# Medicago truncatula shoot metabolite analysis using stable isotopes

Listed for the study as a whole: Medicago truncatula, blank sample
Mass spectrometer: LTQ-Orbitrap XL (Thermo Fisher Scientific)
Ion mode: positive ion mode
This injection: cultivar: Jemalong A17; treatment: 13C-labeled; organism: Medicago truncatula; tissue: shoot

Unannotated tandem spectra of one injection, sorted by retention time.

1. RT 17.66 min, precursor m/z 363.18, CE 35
[
237.28 = 12
238.07 = 61
256.11 = 21
309.31 = 24
310.03 = 84
327.07 = 20
327.86 = 100
344.56 = 10
345.22 = 20
345.95 = 70
]

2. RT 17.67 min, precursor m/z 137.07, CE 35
[
81.03 = 4
89.99 = 100
91.12 = 4
95.04 = 6
116.18 = 3
118.93 = 5
119.99 = 6
]

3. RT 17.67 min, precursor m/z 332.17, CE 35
[
236.33 = 5
237.11 = 16
255.10 = 12
261.29 = 4
279.17 = 19
286.27 = 5
287.26 = 4
296.90 = 100
314.22 = 20
315.05 = 14
]

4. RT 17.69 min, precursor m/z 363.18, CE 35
[
237.08 = 39
238.12 = 54
308.92 = 72
309.97 = 76
311.03 = 37
326.96 = 81
327.90 = 100
329.02 = 47
345.08 = 62
346.00 = 68
]

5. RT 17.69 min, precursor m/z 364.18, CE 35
[
238.53 = 21
239.17 = 53
257.07 = 19
310.43 = 37
311.06 = 81
319.19 = 16
328.21 = 33
328.93 = 100
346.21 = 21
347.02 = 78
]

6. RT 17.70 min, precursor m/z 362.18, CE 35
[
219.06 = 8
237.11 = 59
254.57 = 8
255.25 = 13
308.96 = 85
317.22 = 7
326.33 = 17
326.97 = 100
344.36 = 28
345.12 = 56
]

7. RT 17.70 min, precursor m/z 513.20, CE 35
[
274.24 = 10
306.22 = 17
355.09 = 20
356.10 = 55
377.30 = 9
480.56 = 46
481.32 = 100
494.29 = 16
495.19 = 44
496.21 = 16
]

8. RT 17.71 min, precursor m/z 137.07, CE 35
[
81.10 = 4
90.04 = 100
91.10 = 4
95.04 = 6
119.02 = 5
119.99 = 6
]

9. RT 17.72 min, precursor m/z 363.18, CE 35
[
237.08 = 45
238.14 = 53
309.02 = 60
310.07 = 81
311.07 = 44
326.96 = 85
327.92 = 100
329.04 = 43
345.05 = 88
346.06 = 75
]

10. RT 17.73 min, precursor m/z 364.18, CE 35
[
221.14 = 9
239.13 = 50
257.06 = 15
310.39 = 13
311.05 = 65
319.20 = 11
328.79 = 100
346.40 = 40
347.02 = 49
354.97 = 9
]

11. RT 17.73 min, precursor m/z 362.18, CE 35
[
236.65 = 13
237.27 = 55
254.99 = 21
308.32 = 19
309.08 = 88
326.16 = 21
326.98 = 100
343.62 = 12
344.29 = 35
344.94 = 73
]

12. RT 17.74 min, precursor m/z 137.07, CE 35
[
80.98 = 4
89.97 = 100
91.05 = 4
95.01 = 5
116.27 = 4
118.97 = 4
120.10 = 6
]
